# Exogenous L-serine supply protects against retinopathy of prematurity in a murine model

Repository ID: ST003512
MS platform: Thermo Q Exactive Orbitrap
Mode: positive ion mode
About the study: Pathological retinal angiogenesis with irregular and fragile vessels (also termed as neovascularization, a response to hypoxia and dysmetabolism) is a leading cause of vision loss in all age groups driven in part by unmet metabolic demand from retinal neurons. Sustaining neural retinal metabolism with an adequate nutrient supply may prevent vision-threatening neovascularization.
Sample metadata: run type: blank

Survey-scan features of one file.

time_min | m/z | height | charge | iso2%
10.94 | 78.9847 | 6.5e3 | - | -
10.94 | 258.9749 | 6.5e3 | - | -
10.94 | 391.2832 | 6.2e3 | - | -
10.94 | 273.0601 | 5.9e3 | - | -
10.96 | 145.0137 | 2.9e4 | - | -
10.96 | 151.0290 | 1.3e4 | - | -
10.96 | 285.1467 | 7.0e3 | - | -
10.96 | 184.0599 | 6.5e3 | - | -
10.98 | 84.4329 | 7.2e3 | - | -
10.98 | 93.0451 | 6.5e3 | - | -
10.98 | 150.0546 | 6.2e3 | - | -
11.01 | 664.1154 | 4.9e4 | 1 | -
11.01 | 332.5608 | 4.4e4 | 2 | -
11.01 | 123.0553 | 3.4e4 | - | -
11.01 | 294.8762 | 9.9e3 | - | -
11.01 | 234.9097 | 9.3e3 | - | -
11.01 | 139.0264 | 8.8e3 | - | -
11.01 | 241.0309 | 7.0e3 | - | -
11.01 | 296.0448 | 6.8e3 | - | -
11.01 | 532.4385 | 6.1e3 | - | -
11.01 | 316.2838 | 5.9e3 | - | -
11.03 | 240.0002 | 1.8e4 | - | -
11.03 | 96.9576 | 8.2e3 | - | -
11.03 | 236.8985 | 6.2e3 | - | -
11.03 | 300.8842 | 6.1e3 | - | -
11.05 | 230.1395 | 6.9e3 | - | -
11.05 | 153.0906 | 6.1e3 | - | -
11.07 | 144.9499 | 2.8e4 | - | -
11.07 | 175.1073 | 2.7e4 | - | -
11.07 | 263.0730 | 2.2e4 | - | -
11.07 | 160.0964 | 1.7e4 | - | -
11.10 | 143.0813 | 2.4e4 | - | -
11.10 | 137.9836 | 7.6e3 | - | -
11.10 | 406.1311 | 7.3e3 | - | -
11.10 | 210.1958 | 6.4e3 | - | -
11.10 | 107.0858 | 6.0e3 | - | -
11.12 | 257.1852 | 2.6e4 | - | -
11.12 | 219.0969 | 1.6e4 | - | -
11.12 | 197.0891 | 9.0e3 | - | -
11.12 | 276.9200 | 6.3e3 | - | -
11.14 | 258.9459 | 9.8e3 | - | -
11.14 | 122.1061 | 7.8e3 | - | -
11.14 | 382.8760 | 5.8e3 | - | -
11.17 | 105.9536 | 4.9e4 | - | -
11.17 | 436.1957 | 7.4e3 | - | -
11.17 | 112.0952 | 6.2e3 | - | -
11.17 | 78.3379 | 6.1e3 | - | -
11.19 | 229.9796 | 1.5e4 | - | -
11.21 | 214.0056 | 2.7e4 | - | -
11.21 | 207.9977 | 2.7e4 | - | -
11.21 | 226.0910 | 6.6e3 | - | -
11.24 | 170.0419 | 3.6e4 | - | -
11.24 | 174.1596 | 2.4e4 | - | -
11.24 | 226.0371 | 2.0e4 | - | -
11.24 | 233.1060 | 1.3e4 | - | -
11.24 | 227.0333 | 1.3e4 | - | -
11.24 | 274.1865 | 1.1e4 | - | -
11.24 | 232.9581 | 1.0e4 | - | -
11.24 | 249.0153 | 9.3e3 | - | -
11.24 | 89.0553 | 8.5e3 | - | -
11.24 | 85.0289 | 7.9e3 | - | -
11.24 | 126.0744 | 6.8e3 | - | -
11.24 | 176.0913 | 6.2e3 | - | -
11.24 | 177.0573 | 6.0e3 | - | -
11.24 | 131.1177 | 5.9e3 | - | -
11.26 | 195.0023 | 5.6e4 | - | -
11.26 | 154.0739 | 2.7e4 | - | -
11.26 | 253.0076 | 2.5e4 | - | -
11.26 | 216.9843 | 2.4e4 | - | -
11.26 | 272.9794 | 2.3e4 | - | -
11.26 | 140.0105 | 1.8e4 | - | -
11.26 | 274.9893 | 1.6e4 | - | -
11.26 | 250.9973 | 1.2e4 | - | -
11.26 | 294.9614 | 1.1e4 | - | -
11.26 | 330.9848 | 1.0e4 | - | -
11.26 | 212.1638 | 6.3e3 | - | -
11.28 | 138.0579 | 4.1e4 | - | -
11.28 | 279.0109 | 2.2e4 | - | -
11.28 | 120.1019 | 1.7e4 | - | -
11.28 | 129.0657 | 1.2e4 | - | -
11.28 | 204.0860 | 7.0e3 | - | -
11.28 | 184.0599 | 5.8e3 | - | -
11.31 | 254.9745 | 3.6e4 | - | -
11.31 | 139.0550 | 2.1e4 | - | -
11.31 | 228.0972 | 6.7e3 | - | -
11.31 | 96.0115 | 6.4e3 | - | -
11.31 | 213.0176 | 6.3e3 | - | -
11.31 | 184.1803 | 6.0e3 | - | -
11.33 | 105.9536 | 4.8e4 | - | -
11.33 | 74.0242 | 3.3e4 | - | -
11.33 | 144.9505 | 3.1e4 | - | -
11.33 | 116.0343 | 3.0e4 | - | -
11.33 | 201.9330 | 9.7e3 | - | -
11.33 | 111.1170 | 7.6e3 | - | -
11.33 | 215.9640 | 7.5e3 | - | -
11.33 | 340.9784 | 5.9e3 | - | -
11.36 | 185.9592 | 4.5e4 | - | -
11.36 | 198.1231 | 3.4e4 | - | -
11.36 | 145.0138 | 3.1e4 | - | -
11.36 | 163.9774 | 1.6e4 | - | -
11.36 | 204.9948 | 6.4e3 | - | -
11.36 | 124.1120 | 6.2e3 | - | -
11.38 | 194.1170 | 2.4e4 | - | -
11.38 | 325.0043 | 1.3e4 | - | -
11.38 | 303.1178 | 7.9e3 | - | -
11.38 | 294.9996 | 5.9e3 | - | -
11.40 | 154.1334 | 1.1e4 | - | -
11.40 | 378.1859 | 6.6e3 | - | -
11.40 | 113.0540 | 6.6e3 | - | -
11.40 | 296.0448 | 6.3e3 | - | -
11.40 | 212.8964 | 6.1e3 | - | -
11.40 | 87.0557 | 5.9e3 | - | -
11.40 | 189.1592 | 5.8e3 | - | -
11.40 | 246.0212 | 5.8e3 | - | -
11.42 | 297.0214 | 5.3e4 | - | -
11.42 | 132.0945 | 9.5e3 | - | -
11.42 | 123.1168 | 8.1e3 | - | -
11.42 | 187.1436 | 7.6e3 | - | -
11.42 | 149.0590 | 7.4e3 | - | -
11.42 | 751.5646 | 6.0e3 | - | -
11.45 | 203.1384 | 9.3e3 | - | -
11.47 | 247.1079 | 3.8e4 | - | -
11.47 | 148.0281 | 1.6e4 | - | -
11.47 | 191.1020 | 1.5e4 | - | -
11.47 | 148.0935 | 1.4e4 | - | -
11.47 | 229.0675 | 1.2e4 | - | -
11.47 | 200.1832 | 9.2e3 | - | -
11.47 | 243.2060 | 6.5e3 | - | -
11.49 | 85.0482 | 1.9e4 | - | -
11.49 | 186.0158 | 1.3e4 | - | -
11.49 | 249.9981 | 1.0e4 | - | -
11.49 | 118.0792 | 6.4e3 | - | -
11.49 | 221.7350 | 5.9e3 | - | -
11.52 | 263.0818 | 5.7e4 | - | -
11.52 | 216.0138 | 3.3e4 | - | -
11.52 | 290.0194 | 2.8e4 | - | -
11.52 | 234.0243 | 2.4e4 | - | -
11.52 | 136.0479 | 1.6e4 | - | -
11.52 | 312.0013 | 1.6e4 | - | -
11.52 | 237.9956 | 1.2e4 | - | -
11.52 | 227.0331 | 8.6e3 | - | -
11.52 | 84.4329 | 6.6e3 | - | -
11.52 | 194.1017 | 6.5e3 | - | -
11.52 | 145.0968 | 6.3e3 | - | -
11.54 | 142.0489 | 6.1e3 | - | -
11.56 | 125.0759 | 5.2e4 | - | -
11.56 | 78.0677 | 1.4e4 | - | -
11.56 | 107.0656 | 1.2e4 | - | -
11.56 | 137.0456 | 8.4e3 | - | -
11.56 | 245.1853 | 7.2e3 | - | -
11.56 | 99.0808 | 6.4e3 | - | -
11.56 | 93.0451 | 6.3e3 | - | -
11.59 | 135.0479 | 1.7e4 | - | -
11.59 | 156.0263 | 1.4e4 | - | -
11.59 | 215.9639 | 9.9e3 | - | -
11.59 | 122.1060 | 9.0e3 | - | -
11.59 | 213.0176 | 6.2e3 | - | -
11.61 | 193.9820 | 2.3e4 | - | -
11.61 | 199.9899 | 2.0e4 | - | -
11.61 | 164.0290 | 1.5e4 | - | -
11.61 | 212.0214 | 1.2e4 | - | -
11.61 | 139.0264 | 6.2e3 | - | -
11.61 | 210.1958 | 6.0e3 | - | -
11.63 | 183.0980 | 4.3e4 | - | -
11.63 | 371.1617 | 6.5e3 | - | -
11.63 | 127.1229 | 6.1e3 | - | -
11.66 | 202.1907 | 1.5e4 | - | -
11.66 | 282.0510 | 7.1e3 | - | -
11.66 | 126.1025 | 6.8e3 | - | -
11.66 | 138.0659 | 6.4e3 | - | -
11.66 | 225.0414 | 6.2e3 | - | -
11.68 | 99.0920 | 4.2e4 | - | -
11.68 | 162.0756 | 3.0e4 | - | -
11.68 | 106.1028 | 1.2e4 | - | -
11.68 | 149.0593 | 8.0e3 | - | -
11.70 | 144.0653 | 1.5e4 | - | -
11.70 | 219.8985 | 7.1e3 | - | -
11.70 | 141.0506 | 6.1e3 | - | -
11.70 | 250.0856 | 5.9e3 | - | -
11.73 | 428.0358 | 2.6e4 | - | -
11.73 | 175.1185 | 2.5e4 | - | -
11.73 | 114.0551 | 1.7e4 | - | -
11.73 | 379.2371 | 7.1e3 | - | -
11.73 | 212.0942 | 7.0e3 | - | -
11.73 | 298.0518 | 6.9e3 | - | -
11.73 | 188.1752 | 6.1e3 | - | -
11.75 | 178.9922 | 1.3e4 | - | -
11.75 | 105.1025 | 9.6e3 | - | -
11.75 | 450.0174 | 8.6e3 | - | -
11.77 | 162.0757 | 4.2e4 | - | -
11.77 | 171.1124 | 8.8e3 | - | -
11.77 | 294.8763 | 7.7e3 | - | -
11.77 | 75.0559 | 6.2e3 | - | -
11.77 | 164.9950 | 5.9e3 | - | -
11.77 | 150.1121 | 5.8e3 | - | -
11.80 | 134.1173 | 9.9e3 | - | -
11.82 | 163.1092 | 1.1e4 | - | -
11.84 | 367.1489 | 1.2e4 | - | -
11.84 | 357.1461 | 7.9e3 | - | -
11.84 | 88.0220 | 6.5e3 | - | -
